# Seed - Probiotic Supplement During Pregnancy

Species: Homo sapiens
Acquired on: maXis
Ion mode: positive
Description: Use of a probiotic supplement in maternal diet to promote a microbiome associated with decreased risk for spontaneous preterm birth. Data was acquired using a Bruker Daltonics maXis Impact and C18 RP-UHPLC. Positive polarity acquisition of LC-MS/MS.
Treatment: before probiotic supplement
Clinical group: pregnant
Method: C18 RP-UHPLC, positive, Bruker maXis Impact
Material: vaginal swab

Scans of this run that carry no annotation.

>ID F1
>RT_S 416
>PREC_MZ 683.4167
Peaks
(89.060 | 1)
(121.065 | 1)
(133.086 | 1)
(177.113 | 1)
(247.207 | 1)
(291.233 | 1)
(680.408 | 1)
(680.909 | 1)
(683.414 | 100)

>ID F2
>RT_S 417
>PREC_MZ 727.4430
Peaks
(89.059 | 1)
(133.086 | 2)
(177.111 | 1)
(247.206 | 1)
(291.233 | 1)
(407.204 | 1)
(661.405 | 1)
(661.904 | 1)
(662.405 | 1)
(683.417 | 1)
(684.386 | 1)
(724.430 | 2)
(724.932 | 1)
(727.441 | 100)

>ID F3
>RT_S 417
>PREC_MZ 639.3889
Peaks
(89.059 | 1)
(121.065 | 1)
(124.080 | 1)
(133.086 | 2)
(177.113 | 1)
(247.208 | 1)
(291.234 | 1)
(596.334 | 1)
(636.381 | 1)
(636.881 | 1)
(639.387 | 100)

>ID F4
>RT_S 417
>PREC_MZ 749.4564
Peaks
(89.060 | 1)
(133.086 | 3)
(177.112 | 2)
(247.208 | 2)
(639.394 | 1)
(639.892 | 1)
(683.413 | 4)
(683.913 | 3)
(684.440 | 1)
(691.398 | 1)
(746.433 | 1)
(746.946 | 1)
(747.448 | 1)
(749.454 | 100)

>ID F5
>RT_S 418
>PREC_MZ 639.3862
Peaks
(89.059 | 1)
(121.064 | 1)
(133.085 | 1)
(247.205 | 1)
(291.233 | 1)
(596.334 | 1)
(636.377 | 2)
(636.879 | 1)
(637.378 | 1)
(639.385 | 100)

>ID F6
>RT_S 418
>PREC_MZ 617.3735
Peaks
(89.060 | 1)
(121.064 | 1)
(133.086 | 1)
(177.111 | 1)
(393.971 | 1)
(413.974 | 1)
(455.987 | 1)
(475.997 | 1)
(477.990 | 2)
(540.009 | 6)
(558.018 | 2)
(614.362 | 2)
(614.866 | 1)
(617.371 | 100)

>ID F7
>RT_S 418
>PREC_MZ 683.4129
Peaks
(89.061 | 1)
(121.064 | 1)
(133.085 | 1)
(177.112 | 1)
(247.202 | 1)
(617.372 | 1)
(617.867 | 1)
(680.404 | 2)
(680.905 | 1)
(681.413 | 1)
(683.412 | 100)

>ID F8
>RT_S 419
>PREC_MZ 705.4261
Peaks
(89.060 | 1)
(121.063 | 1)
(131.069 | 1)
(133.085 | 1)
(177.115 | 1)
(291.230 | 1)
(365.137 | 1)
(595.356 | 1)
(639.387 | 1)
(639.889 | 2)
(640.391 | 1)
(702.425 | 1)
(703.084 | 1)
(705.425 | 100)

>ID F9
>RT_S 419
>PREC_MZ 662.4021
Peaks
(89.059 | 3)
(102.068 | 3)
(121.064 | 2)
(124.080 | 2)
(133.085 | 3)
(144.077 | 2)
(247.209 | 2)
(291.234 | 2)
(423.199 | 2)
(595.357 | 4)
(595.856 | 2)
(658.891 | 2)
(659.396 | 2)
(662.401 | 100)

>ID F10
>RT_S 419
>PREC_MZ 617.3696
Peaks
(289.943 | 2)
(331.952 | 2)
(351.959 | 2)
(393.971 | 4)
(413.977 | 3)
(415.975 | 2)
(455.988 | 3)
(475.992 | 3)
(477.989 | 6)
(540.007 | 15)
(558.018 | 5)
(614.355 | 2)
(615.365 | 1)
(617.369 | 100)

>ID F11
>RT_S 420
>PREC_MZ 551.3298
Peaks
(89.058 | 1)
(121.062 | 1)
(133.086 | 2)
(147.078 | 1)
(165.091 | 1)
(247.203 | 1)
(548.323 | 2)
(548.823 | 2)
(549.320 | 1)
(551.330 | 100)

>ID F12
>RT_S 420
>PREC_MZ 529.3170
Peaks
(89.060 | 1)
(121.064 | 2)
(133.085 | 2)
(165.089 | 1)
(177.110 | 1)
(247.205 | 2)
(375.200 | 1)
(419.229 | 1)
(466.243 | 1)
(486.261 | 1)
(526.308 | 3)
(526.806 | 1)
(527.310 | 2)
(529.316 | 100)

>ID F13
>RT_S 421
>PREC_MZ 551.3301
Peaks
(80.052 | 1)
(105.033 | 1)
(121.063 | 1)
(133.084 | 1)
(287.144 | 1)
(353.183 | 1)
(451.234 | 1)
(485.282 | 1)
(508.772 | 1)
(548.321 | 2)
(548.371 | 1)
(548.813 | 1)
(549.333 | 1)
(551.329 | 100)

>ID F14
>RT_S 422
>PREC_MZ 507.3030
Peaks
(89.060 | 1)
(121.062 | 1)
(133.086 | 1)
(165.091 | 1)
(233.066 | 1)
(247.207 | 1)
(271.155 | 1)
(277.094 | 1)
(331.179 | 1)
(375.195 | 1)
(504.298 | 2)
(504.803 | 3)
(505.296 | 2)
(507.304 | 100)

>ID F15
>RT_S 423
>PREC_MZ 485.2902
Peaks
(233.074 | 3)
(251.082 | 3)
(271.147 | 4)
(341.304 | 12)
(342.310 | 3)
(419.223 | 4)
(485.290 | 100)

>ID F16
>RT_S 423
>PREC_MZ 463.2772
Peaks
(460.268 | 8)
(461.278 | 8)
(463.278 | 100)

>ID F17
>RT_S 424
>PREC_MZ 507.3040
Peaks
(133.084 | 5)
(367.325 | 5)
(504.292 | 6)
(504.792 | 5)
(505.287 | 5)
(507.303 | 100)

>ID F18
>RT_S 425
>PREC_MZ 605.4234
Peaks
(144.076 | 1)
(573.341 | 1)
(573.848 | 1)
(574.349 | 1)
(585.683 | 1)
(602.349 | 1)
(602.856 | 3)
(603.349 | 1)
(605.425 | 100)

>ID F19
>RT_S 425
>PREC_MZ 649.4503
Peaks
(337.102 | 4)
(353.202 | 1)
(451.233 | 1)
(646.385 | 7)
(646.893 | 5)
(647.400 | 5)
(649.451 | 100)

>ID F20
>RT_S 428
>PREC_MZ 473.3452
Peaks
(472.295 | 3)
(473.345 | 100)

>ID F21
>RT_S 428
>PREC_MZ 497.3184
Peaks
(133.084 | 3)
(177.109 | 2)
(379.162 | 3)
(397.174 | 2)
(433.201 | 3)
(494.306 | 5)
(494.812 | 2)
(495.326 | 2)
(497.318 | 100)

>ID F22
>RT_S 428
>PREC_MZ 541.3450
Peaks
(133.087 | 2)
(144.076 | 2)
(200.947 | 2)
(539.352 | 2)
(541.345 | 100)

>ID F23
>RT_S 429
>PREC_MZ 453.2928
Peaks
(102.065 | 4)
(385.176 | 4)
(450.277 | 4)
(450.789 | 5)
(453.292 | 100)

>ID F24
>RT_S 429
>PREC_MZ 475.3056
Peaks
(133.084 | 5)
(472.298 | 5)
(473.347 | 100)
(475.305 | 84)

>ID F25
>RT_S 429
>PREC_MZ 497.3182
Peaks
(379.160 | 2)
(397.173 | 3)
(415.182 | 3)
(494.309 | 3)
(494.818 | 4)
(495.299 | 2)
(497.319 | 100)

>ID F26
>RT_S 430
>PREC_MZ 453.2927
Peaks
(89.059 | 4)
(450.281 | 3)
(450.786 | 7)
(451.292 | 3)
(453.292 | 100)

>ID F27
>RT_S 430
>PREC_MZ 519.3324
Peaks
(184.071 | 3)
(385.186 | 2)
(463.310 | 2)
(516.328 | 2)
(516.831 | 2)
(517.371 | 40)
(519.330 | 100)

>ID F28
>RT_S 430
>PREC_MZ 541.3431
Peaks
(89.058 | 2)
(538.346 | 1)
(541.344 | 100)

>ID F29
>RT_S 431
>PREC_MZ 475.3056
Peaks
(339.219 | 2)
(472.290 | 4)
(472.802 | 3)
(473.343 | 38)
(475.305 | 100)

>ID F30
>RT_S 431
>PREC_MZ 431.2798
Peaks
(428.772 | 13)
(429.318 | 100)
(431.278 | 89)

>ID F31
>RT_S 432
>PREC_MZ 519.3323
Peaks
(133.087 | 2)
(516.323 | 2)
(516.831 | 2)
(517.375 | 9)
(519.331 | 100)

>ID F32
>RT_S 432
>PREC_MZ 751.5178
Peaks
(751.519 | 100)

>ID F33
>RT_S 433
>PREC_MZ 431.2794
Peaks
(89.060 | 7)
(428.265 | 9)
(428.769 | 5)
(429.313 | 15)
(431.278 | 100)

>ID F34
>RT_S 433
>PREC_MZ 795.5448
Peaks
(795.544 | 100)

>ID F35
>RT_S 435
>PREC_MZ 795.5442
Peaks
(795.545 | 100)

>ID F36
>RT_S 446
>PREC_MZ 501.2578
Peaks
(158.981 | 4)
(215.043 | 23)
(343.129 | 7)
(345.141 | 6)
(371.124 | 20)
(372.124 | 3)
(389.128 | 5)
(399.194 | 8)
(401.207 | 11)
(427.187 | 10)
(428.189 | 3)
(445.195 | 31)
(446.198 | 6)
(501.258 | 100)

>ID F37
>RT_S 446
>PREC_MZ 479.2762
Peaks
(109.002 | 4)
(136.999 | 41)
(173.000 | 4)
(191.008 | 14)
(193.061 | 5)
(200.993 | 10)
(219.003 | 100)
(220.009 | 11)
(237.018 | 10)
(275.067 | 5)
(293.077 | 6)
(349.138 | 5)
(477.315 | 8)

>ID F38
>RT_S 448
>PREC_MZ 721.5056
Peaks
(719.429 | 2)
(721.509 | 100)

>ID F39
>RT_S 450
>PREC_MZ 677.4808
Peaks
(184.074 | 1)
(445.228 | 4)
(635.398 | 1)
(675.402 | 1)
(677.480 | 100)

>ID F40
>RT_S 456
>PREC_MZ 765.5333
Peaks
(765.446 | 6)
(765.536 | 100)

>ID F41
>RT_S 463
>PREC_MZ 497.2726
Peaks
(131.005 | 7)
(367.143 | 7)
(437.263 | 7)
(441.222 | 9)
(442.212 | 7)
(497.272 | 100)

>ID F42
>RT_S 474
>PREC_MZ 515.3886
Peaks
(515.392 | 100)

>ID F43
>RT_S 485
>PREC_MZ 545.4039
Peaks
(545.401 | 100)

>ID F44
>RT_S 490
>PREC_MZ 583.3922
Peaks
(558.013 | 5)
(583.393 | 100)

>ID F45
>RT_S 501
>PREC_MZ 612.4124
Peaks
(283.262 | 6)
(609.344 | 23)
(610.346 | 15)
(612.413 | 100)

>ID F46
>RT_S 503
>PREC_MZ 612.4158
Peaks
(283.262 | 4)
(609.334 | 24)
(610.332 | 5)
(612.415 | 100)

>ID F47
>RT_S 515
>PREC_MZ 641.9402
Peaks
(283.265 | 10)
(311.297 | 10)
(312.292 | 7)
(641.935 | 100)

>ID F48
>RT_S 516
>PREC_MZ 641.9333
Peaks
(283.265 | 6)
(639.622 | 4)
(641.939 | 100)

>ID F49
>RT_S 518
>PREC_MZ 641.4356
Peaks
(284.268 | 3)
(641.435 | 100)

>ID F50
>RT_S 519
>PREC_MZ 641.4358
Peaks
(283.262 | 4)
(311.294 | 4)
(638.618 | 5)
(641.437 | 100)

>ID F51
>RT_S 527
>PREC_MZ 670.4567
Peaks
(311.295 | 5)
(670.459 | 100)

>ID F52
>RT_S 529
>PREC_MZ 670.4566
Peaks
(311.298 | 2)
(670.457 | 100)

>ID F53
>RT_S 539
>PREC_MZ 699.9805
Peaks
(184.073 | 100)
(185.075 | 5)
(699.978 | 35)

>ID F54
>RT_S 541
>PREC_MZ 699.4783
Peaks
(184.073 | 94)
(438.791 | 4)
(447.298 | 3)
(699.478 | 100)

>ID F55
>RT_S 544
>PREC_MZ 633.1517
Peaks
(73.045 | 1)
(223.064 | 2)
(224.065 | 1)
(225.039 | 1)
(283.047 | 1)
(283.260 | 1)
(287.010 | 1)
(299.064 | 1)
(301.061 | 1)
(355.070 | 2)
(356.066 | 1)
(357.070 | 3)
(361.035 | 1)
(633.151 | 100)

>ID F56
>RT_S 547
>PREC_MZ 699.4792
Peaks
(124.998 | 5)
(184.073 | 100)
(699.480 | 19)

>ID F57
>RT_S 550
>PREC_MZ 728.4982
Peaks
(146.982 | 8)
(542.491 | 20)
(543.497 | 6)
(666.481 | 18)
(667.483 | 9)
(724.970 | 18)
(725.163 | 6)
(725.489 | 12)
(725.560 | 11)
(725.826 | 15)
(726.158 | 9)
(726.510 | 8)
(726.563 | 13)
(728.499 | 100)

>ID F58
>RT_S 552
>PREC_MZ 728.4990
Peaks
(284.813 | 2)
(542.497 | 2)
(543.488 | 2)
(666.486 | 5)
(667.490 | 2)
(725.503 | 3)
(725.820 | 3)
(726.166 | 2)
(726.561 | 2)
(728.498 | 100)

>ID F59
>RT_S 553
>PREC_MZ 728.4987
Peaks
(146.979 | 1)
(184.893 | 2)
(542.492 | 3)
(543.497 | 2)
(666.488 | 5)
(725.500 | 4)
(725.569 | 3)
(725.834 | 3)
(726.171 | 3)
(726.503 | 2)
(726.580 | 2)
(728.498 | 100)

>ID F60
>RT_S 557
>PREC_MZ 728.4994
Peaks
(80.946 | 1)
(184.890 | 2)
(337.103 | 3)
(502.503 | 1)
(542.491 | 4)
(543.500 | 3)
(666.483 | 3)
(725.497 | 7)
(725.566 | 3)
(725.833 | 6)
(726.167 | 4)
(726.493 | 2)
(726.573 | 2)
(728.499 | 100)

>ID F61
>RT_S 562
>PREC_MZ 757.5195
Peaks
(184.075 | 11)
(284.814 | 4)
(750.178 | 4)
(757.520 | 100)

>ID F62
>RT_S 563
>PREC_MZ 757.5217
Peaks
(184.072 | 5)
(757.523 | 100)

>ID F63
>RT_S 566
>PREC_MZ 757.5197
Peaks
(184.073 | 4)
(242.846 | 1)
(284.814 | 1)
(757.520 | 100)

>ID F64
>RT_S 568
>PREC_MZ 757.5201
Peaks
(80.947 | 1)
(342.775 | 1)
(389.252 | 1)
(757.520 | 100)

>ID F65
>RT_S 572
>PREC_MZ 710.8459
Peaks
(80.947 | 6)
(233.174 | 8)
(284.807 | 6)
(707.168 | 33)
(707.464 | 5)
(708.172 | 100)
(709.170 | 99)

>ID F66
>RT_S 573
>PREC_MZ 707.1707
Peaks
(124.998 | 1)
(184.073 | 19)
(185.076 | 2)
(281.056 | 1)
(297.082 | 1)
(299.056 | 2)
(301.059 | 1)
(342.023 | 1)
(343.014 | 1)
(355.071 | 1)
(356.071 | 1)
(357.072 | 2)
(373.093 | 1)
(707.170 | 100)

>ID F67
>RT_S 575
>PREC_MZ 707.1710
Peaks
(117.090 | 3)
(124.998 | 3)
(175.130 | 2)
(184.074 | 42)
(184.887 | 2)
(185.079 | 6)
(223.062 | 4)
(225.062 | 2)
(233.172 | 2)
(284.812 | 2)
(301.062 | 2)
(311.262 | 2)
(359.028 | 2)
(707.170 | 100)

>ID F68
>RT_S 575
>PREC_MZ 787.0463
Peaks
(184.073 | 11)
(185.077 | 3)
(284.815 | 3)
(606.617 | 5)
(607.628 | 3)
(624.629 | 3)
(783.537 | 8)
(783.874 | 13)
(784.218 | 8)
(784.550 | 6)
(784.885 | 4)
(785.198 | 3)
(787.043 | 100)

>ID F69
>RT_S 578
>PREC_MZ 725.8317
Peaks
(585.525 | 19)
(586.534 | 6)
(666.473 | 5)
(725.830 | 100)

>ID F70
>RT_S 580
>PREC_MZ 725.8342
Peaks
(330.280 | 3)
(542.495 | 3)
(585.519 | 13)
(586.522 | 5)
(587.540 | 3)
(666.478 | 5)
(725.835 | 100)

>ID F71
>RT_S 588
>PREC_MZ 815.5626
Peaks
(184.072 | 6)
(815.562 | 100)

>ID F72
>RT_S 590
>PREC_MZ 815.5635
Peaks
(184.073 | 1)
(815.562 | 100)

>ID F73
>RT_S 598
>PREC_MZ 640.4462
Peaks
(190.902 | 6)
(284.819 | 6)
(312.297 | 5)
(640.446 | 100)

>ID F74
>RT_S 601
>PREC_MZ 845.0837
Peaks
(284.813 | 1)
(337.097 | 2)
(843.577 | 8)
(845.086 | 100)

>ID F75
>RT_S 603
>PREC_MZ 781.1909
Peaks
(223.063 | 2)
(266.999 | 2)
(342.020 | 2)
(355.070 | 4)
(356.066 | 3)
(357.069 | 6)
(358.068 | 2)
(361.035 | 3)
(371.101 | 2)
(373.104 | 2)
(431.085 | 3)
(725.500 | 2)
(725.830 | 2)
(781.191 | 100)

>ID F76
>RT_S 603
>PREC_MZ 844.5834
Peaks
(284.816 | 1)
(337.102 | 1)
(782.178 | 1)
(844.584 | 100)

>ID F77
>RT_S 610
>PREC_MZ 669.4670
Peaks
(190.902 | 8)
(669.470 | 100)

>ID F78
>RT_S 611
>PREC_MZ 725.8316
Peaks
(115.962 | 5)
(725.833 | 100)

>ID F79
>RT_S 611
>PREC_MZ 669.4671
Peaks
(284.815 | 5)
(311.291 | 6)
(359.027 | 7)
(669.468 | 100)

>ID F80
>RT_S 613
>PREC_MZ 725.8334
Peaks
(108.082 | 5)
(725.831 | 100)

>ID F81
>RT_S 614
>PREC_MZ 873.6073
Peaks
(190.901 | 6)
(873.603 | 100)

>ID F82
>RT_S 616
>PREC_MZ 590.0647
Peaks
(142.939 | 29)
(590.065 | 100)

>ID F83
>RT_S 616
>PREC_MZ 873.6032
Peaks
(190.899 | 1)
(873.606 | 100)

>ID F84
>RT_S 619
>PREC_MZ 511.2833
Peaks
(142.937 | 100)
(190.903 | 5)
(318.791 | 20)
(336.806 | 5)
(363.787 | 14)
(381.800 | 5)
(408.789 | 10)
(449.790 | 7)
(453.781 | 7)

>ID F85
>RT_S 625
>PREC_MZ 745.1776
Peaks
(744.503 | 4)
(744.845 | 79)
(745.033 | 5)
(745.180 | 100)
(745.514 | 73)

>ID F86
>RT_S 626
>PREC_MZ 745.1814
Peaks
(744.528 | 4)
(744.845 | 80)
(745.177 | 100)
(745.419 | 3)
(745.516 | 65)

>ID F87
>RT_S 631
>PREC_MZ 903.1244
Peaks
(901.613 | 8)
(903.127 | 100)

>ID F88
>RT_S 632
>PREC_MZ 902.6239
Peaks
(69.043 | 2)
(902.624 | 100)

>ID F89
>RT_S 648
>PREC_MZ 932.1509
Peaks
(190.905 | 4)
(337.108 | 4)
(930.646 | 3)
(932.149 | 100)

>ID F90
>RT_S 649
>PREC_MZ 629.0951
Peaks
(115.964 | 2)
(117.959 | 2)
(223.067 | 2)
(285.007 | 2)
(438.290 | 2)
(563.371 | 2)
(629.096 | 100)

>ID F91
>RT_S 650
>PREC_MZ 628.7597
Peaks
(117.086 | 2)
(117.959 | 2)
(155.076 | 2)
(247.044 | 2)
(285.009 | 2)
(356.071 | 2)
(481.239 | 2)
(621.430 | 3)
(628.757 | 100)
